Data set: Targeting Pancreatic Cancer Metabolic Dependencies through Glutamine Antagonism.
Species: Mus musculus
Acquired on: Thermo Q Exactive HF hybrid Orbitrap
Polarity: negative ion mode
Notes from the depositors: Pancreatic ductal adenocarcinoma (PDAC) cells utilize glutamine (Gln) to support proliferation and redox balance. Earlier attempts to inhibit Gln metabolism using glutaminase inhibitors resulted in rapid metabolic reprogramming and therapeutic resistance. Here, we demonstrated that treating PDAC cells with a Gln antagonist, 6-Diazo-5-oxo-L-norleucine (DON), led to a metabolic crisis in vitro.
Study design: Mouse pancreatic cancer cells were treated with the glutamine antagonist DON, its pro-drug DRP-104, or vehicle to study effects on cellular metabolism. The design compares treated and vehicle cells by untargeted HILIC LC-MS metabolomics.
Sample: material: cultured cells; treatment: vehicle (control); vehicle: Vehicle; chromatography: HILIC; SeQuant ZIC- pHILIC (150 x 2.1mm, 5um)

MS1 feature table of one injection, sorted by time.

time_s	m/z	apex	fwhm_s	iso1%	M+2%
1223	121.9193	2.8e4	6	-	-
1223	195.9052	2.7e4	17	-	-
1223	121.9412	2.6e4	6	-	-
1224	94.9962	1.1e5	18	-	-
1225	94.9632	8.6e4	9	-	-
1227	238.8910	8.3e4	18	-	-
1227	156.9434	2.7e4	8	-	-
1229	94.9625	1.1e5	8	-	-
1229	158.9429	3.1e4	31	-	-
1230	94.9914	1.4e5	59	-	-
1230	139.0059	9.0e4	18	-	-
1230	76.9565	2.8e4	18	-	-
1230	121.9172	2.7e4	8	-	-
1232	93.0176	3.9e4	10	-	-
1234	121.9180	2.9e4	13	-	-
1236	127.8961	2.7e4	63	-	-
1238	94.9626	1.1e5	9	-	-
1238	91.0051	4.7e4	16	-	-
1238	76.9568	2.9e4	37	-	-
1240	93.0176	3.2e4	7	-	-
1240	121.9164	2.7e4	7	-	-
1241	313.9299	2.7e4	86	-	-
1242	138.0926	2.6e4	8	-	-
1244	80.9640	6.7e4	11	-	-
1245	146.9647	2.8e4	38	-	-
1245	167.0568	2.6e4	49	-	-
1246	134.9722	2.9e4	32	-	-
1246	132.8670	2.9e4	9	-	-
1249	132.8665	4.3e4	108	-	-
1249	93.0176	3.7e4	18	-	-
1250	188.9385	5.1e4	60	-	-
1252	91.0054	4.6e4	23	-	-
1253	94.9630	1.1e5	23	-	-
1253	91.0370	4.6e4	17	-	-
1253	94.9956	2.9e4	8	-	-
1256	121.9190	2.8e4	11	-	-
1257	94.9626	1.1e5	7	-	-
1257	127.9825	4.2e4	8	-	-
1261	94.9962	1.1e5	27	-	-
1261	172.9989	5.4e4	6	-	-
1261	158.9432	4.8e4	103	-	-
1263	93.0176	4.0e4	50	-	-
1264	91.0364	4.7e4	15	-	-
1265	114.9350	1.8e5	7	-	-
1265	129.0121	2.6e4	213	-	-
1267	80.9640	6.8e4	223	-	-
1267	155.9462	4.5e4	35	-	-
1267	121.9169	2.7e4	8	-	-
1271	94.9625	1.1e5	15	-	-
1271	172.9153	6.0e4	20	-	-
1271	91.0050	4.8e4	14	-	-
1271	157.1227	2.6e4	57	-	-
1272	172.9977	5.6e4	23	-	-
1272	121.9180	2.8e4	12	-	-
1273	114.9350	1.7e5	8	-	-
1278	94.9915	1.5e5	38	-	-
1278	94.9965	1.1e5	14	-	-
1279	155.9459	5.8e4	45	-	-
1279	91.0365	5.0e4	7	-	-
1279	132.8667	4.2e4	61	-	-
1279	166.0916	2.9e4	30	-	-
1279	154.9808	2.8e4	30	-	-
1280	94.9962	1.2e5	5	-	-
1282	139.0059	1.1e5	48	-	-
1282	292.8907	4.2e4	257	-	-
1282	76.9813	2.7e4	15	-	-
1283	203.8335	6.5e4	283	-	-
1283	91.0056	4.5e4	15	-	-
1284	94.9631	1.0e5	10	-	-
1286	125.8986	1.8e5	354	-	-
1286	156.9427	3.5e4	124	-	-
1286	111.0076	3.3e4	52	-	-
1287	91.0367	4.9e4	19	-	-
1287	76.9810	3.2e4	31	-	-
1287	154.9812	2.9e4	61	-	-
1289	134.8642	3.0e4	16	-	-
1290	94.9626	1.2e5	5	-	-
1290	91.0050	4.9e4	7	-	-
1290	127.9825	4.5e4	8	-	-
1290	166.0141	2.8e4	12	-	-
1290	76.9565	2.8e4	8	-	-
1290	154.9110	2.6e4	12	-	-
1291	121.9179	2.9e4	14	-	-
1293	134.9718	4.1e4	70	-	-
1298	94.9963	1.2e5	20	-	-
1299	172.9981	5.9e4	9	-	-
1299	76.9811	3.0e4	41	-	-
1299	166.0925	2.9e4	33	-	-
1301	169.0975	5.1e4	9	-	-
1301	170.0200	3.5e4	22	-	-
1303	127.9832	4.8e4	38	-	-
1303	76.9569	2.9e4	38	-	-
1303	154.9121	2.8e4	23	-	-
1306	121.9164	2.8e4	4	-	-
1307	114.9351	1.7e5	12	-	-
1307	167.0567	2.8e4	67	-	-
1310	134.9719	4.0e4	143	-	-
1313	94.9627	1.2e5	20	-	-
1313	170.0199	3.7e4	19	-	-
1313	121.9164	2.8e4	12	-	-
